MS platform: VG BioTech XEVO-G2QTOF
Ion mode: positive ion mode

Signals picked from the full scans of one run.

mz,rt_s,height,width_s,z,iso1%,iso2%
219.149,223,2.3e2,3,-,-,-
132.054,223,1.2e2,3,-,-,-
202.121,223,1.2e2,2,-,-,-
224.165,229,1.7e3,4,-,-,-
93.068,229,6.1e1,4,-,-,-
125.118,229,5.9e1,3,-,-,-
614.194,232,3.7e1,3,-,-,-
491.169,233,8.4e2,4,1,34,9
542.151,233,7.2e1,2,-,-,-
465.160,233,5.2e1,3,-,-,-
122.027,233,5.4e2,2,-,-,-
147.081,233,2.4e2,5,-,-,-
171.077,233,1.5e2,2,-,-,-
507.151,233,1.5e2,2,-,-,-
474.161,233,9.9e1,4,-,-,-
499.135,233,8.8e1,2,-,-,-
648.213,234,1.2e4,5,1,41,14
630.201,234,5.6e3,5,1,36,15
509.181,234,2.7e3,4,1,30,-
473.174,234,1.2e2,5,-,-,-
632.161,234,6.5e1,2,-,-,-
132.010,234,6.5e1,3,-,-,-
239.065,234,6.5e1,4,-,-,-
633.173,234,5.8e1,4,-,-,-
541.150,234,1.8e2,3,-,-,-
473.158,234,1.7e2,6,-,-,-
481.184,234,1.3e2,3,-,-,-
585.204,234,1.1e2,2,-,-,-
463.172,234,9.6e1,4,-,-,-
383.160,234,7.2e1,2,-,-,-
189.091,234,6.6e1,3,-,-,-
633.201,234,2.1e2,4,-,-,-
649.223,238,1.2e2,2,-,-,-
650.227,240,3.9e2,3,-,-,-
634.218,241,9.1e1,3,-,-,-
494.187,241,6.5e1,2,-,-,-
634.233,241,6.3e1,2,-,-,-
287.055,247,1.6e4,4,1,18,-
449.108,247,4.1e3,3,1,27,-
286.047,248,9.6e1,3,-,-,-
153.017,248,2.9e2,4,-,-,-
449.094,253,1.3e2,1,-,-,-
449.127,253,9.0e1,1,-,-,-
450.128,254,5.3e1,2,-,-,-
630.191,266,1.8e2,2,-,-,-
510.189,266,9.1e1,3,-,-,-
481.197,266,5.4e1,4,-,-,-
649.205,266,1.0e3,3,-,-,-
491.184,266,7.2e1,4,-,-,-
648.211,266,3.1e3,4,-,-,-
491.169,266,2.2e2,2,1,41,-
631.186,266,5.5e1,2,-,-,-
122.028,267,3.6e2,5,-,-,-
510.172,267,1.0e2,2,-,-,-
650.217,267,4.3e2,5,-,-,-
491.151,270,1.6e2,4,-,-,-
203.070,270,4.0e1,7,-,-,-
155.081,270,5.2e1,4,-,-,-
630.199,271,2.2e3,4,1,35,-
509.180,271,8.4e2,4,1,37,-
650.229,271,2.4e2,7,-,-,-
362.092,271,5.6e1,6,-,-,-
491.172,272,4.7e2,5,-,-,-
632.218,272,1.8e2,3,-,-,-
649.217,273,9.2e2,4,-,-,-
122.027,273,3.5e2,3,-,-,-
612.193,273,1.0e2,5,-,-,-
648.213,280,1.8e3,3,1,25,-
630.203,280,1.0e3,3,1,50,-
650.223,280,5.6e2,2,-,-,-
632.217,280,4.1e2,3,-,-,-
491.173,280,2.6e2,4,-,-,-
509.180,280,1.6e3,2,1,31,-
473.160,280,1.8e2,3,1,20,-
649.195,280,1.5e2,6,-,-,-
634.228,281,6.9e1,3,-,-,-
630.195,286,3.4e2,2,1,22,-
399.155,286,2.1e1,3,-,-,-
529.200,287,7.1e1,3,-,-,-
203.068,287,3.3e1,3,-,-,-
528.187,287,2.6e2,4,-,-,-
201.093,287,5.3e1,2,-,-,-
648.212,288,9.1e3,3,1,38,15
509.182,288,1.7e3,4,1,28,2
122.027,288,1.1e3,3,-,-,-
481.192,288,3.1e2,4,-,-,-
528.205,288,9.2e1,4,-,-,-
463.177,288,3.1e2,3,-,-,-
510.202,288,1.7e2,9,-,-,-
485.183,288,1.7e2,2,-,-,-
445.153,288,1.7e2,3,-,-,-
88.040,288,1.2e2,3,-,-,-
421.167,288,9.2e1,3,-,-,-
492.178,288,8.2e1,4,-,-,-
500.200,289,1.1e2,4,-,-,-
213.092,289,3.6e1,7,-,-,-
173.099,290,3.5e1,6,-,-,-
424.147,291,2.8e1,4,-,-,-
651.232,292,8.0e1,5,-,-,-
631.195,293,4.5e2,2,-,-,-
499.190,293,1.5e2,6,-,-,-
632.211,293,1.4e2,3,-,-,-
492.175,293,9.6e1,4,-,-,-
649.216,293,2.6e3,4,1,48,-
527.193,293,1.2e3,5,1,27,-
122.027,293,9.9e2,5,1,3,-
630.202,293,8.8e2,3,-,-,-
509.170,293,5.1e2,5,-,-,-
481.184,293,3.5e2,8,1,42,-
491.180,293,2.3e2,5,-,-,-
463.181,293,1.2e2,7,-,-,-
511.197,293,1.1e2,5,-,-,-
509.187,294,8.0e2,5,-,-,-
527.182,294,5.7e2,5,-,-,-
631.214,294,2.1e2,5,-,-,-
648.154,294,7.4e1,4,-,-,-
147.083,294,7.0e1,2,-,-,-
464.186,294,6.5e1,8,-,-,-
510.179,302,1.3e2,3,-,-,-
607.148,303,3.7e2,5,-,-,-
491.192,304,5.8e1,5,-,-,-
510.194,305,1.5e2,4,-,-,-
399.163,306,3.8e1,5,-,-,-
492.163,308,6.3e1,8,-,-,-
481.185,309,2.0e2,10,-,-,-
135.082,309,1.5e2,5,-,-,-
156.089,309,6.8e1,4,-,-,-
173.096,309,3.5e2,3,-,-,-
511.188,309,2.6e2,10,-,-,-
187.113,310,1.3e2,5,-,-,-
241.079,310,4.4e1,6,-,-,-
201.090,310,3.3e1,11,-,-,-
169.101,311,7.1e1,5,-,-,-
492.173,312,1.2e2,12,-,-,-
197.101,312,9.7e1,6,-,-,-
171.087,313,8.6e1,8,-,-,-
203.070,313,7.6e1,8,-,-,-
163.076,313,6.1e1,11,-,-,-
243.104,313,4.0e1,9,-,-,-
509.182,313,3.5e3,6,1,40,-
473.158,313,5.1e2,4,-,-,-
171.080,313,1.7e2,9,-,-,-
474.169,313,1.2e2,6,-,-,-
213.091,315,4.2e1,5,-,-,-
511.196,316,2.3e2,10,1,20,-
429.173,316,2.1e1,7,-,-,-
475.180,318,2.0e2,8,-,-,-
592.157,318,1.8e2,4,-,-,-
493.189,318,4.2e2,8,-,-,-
494.211,318,6.1e1,2,-,-,-
493.178,319,3.4e2,4,-,-,-
475.167,319,1.8e2,6,-,-,-
451.134,325,4.8e1,9,-,-,-
510.197,326,1.8e2,7,-,-,-
482.193,326,1.5e2,11,-,-,-
473.161,326,7.0e1,10,-,-,-
467.180,326,3.9e1,5,-,-,-
481.195,328,2.7e2,10,-,-,-
527.193,329,2.2e3,10,1,27,5
528.203,329,7.5e2,10,1,16,-
485.176,329,7.9e1,7,-,-,-
509.135,331,6.0e1,8,-,-,-
463.179,332,1.2e2,11,-,-,-
499.190,333,4.2e1,8,-,-,-
491.171,342,2.4e2,6,-,-,-
509.180,342,7.2e2,5,-,-,-
463.181,342,3.4e2,3,-,-,-
492.163,343,4.8e1,6,-,-,-
481.192,343,1.1e2,5,-,-,-
447.178,343,7.0e1,2,-,-,-
510.185,344,2.3e2,5,1,47,-
492.181,344,1.6e2,6,-,-,-
511.193,346,1.3e2,6,-,-,-
483.202,351,1.6e3,8,-,-,-
493.186,351,1.6e2,7,-,-,-
591.142,351,3.6e1,6,-,-,-
609.168,352,6.0e2,8,1,31,19
484.211,352,3.0e2,8,1,30,-
591.153,352,1.4e2,8,-,-,-
511.197,352,1.3e2,5,-,-,-
465.190,355,2.0e2,7,-,-,-
509.179,362,2.4e3,3,-,-,-
492.172,362,8.9e2,3,-,-,-
225.093,362,9.4e1,3,-,-,-
509.174,370,1.7e2,3,-,-,-
494.188,373,1.3e2,2,-,-,-
201.091,373,7.4e1,2,-,-,-
511.197,373,3.5e2,3,-,-,-
493.185,373,3.4e2,3,-,-,-
511.207,374,2.4e2,2,1,25,-
676.220,375,1.6e2,1,-,-,-
674.218,376,6.2e2,2,-,-,-
707.365,379,1.7e3,3,1,24,-
423.287,379,9.8e2,3,-,-,-
406.281,379,1.2e2,3,-,-,-
441.295,379,1.1e2,3,-,-,-
269.189,379,3.9e1,3,-,-,-
509.181,381,2.6e3,2,1,38,-
313.160,383,2.4e1,2,-,-,-
493.186,397,1.8e2,3,-,-,-
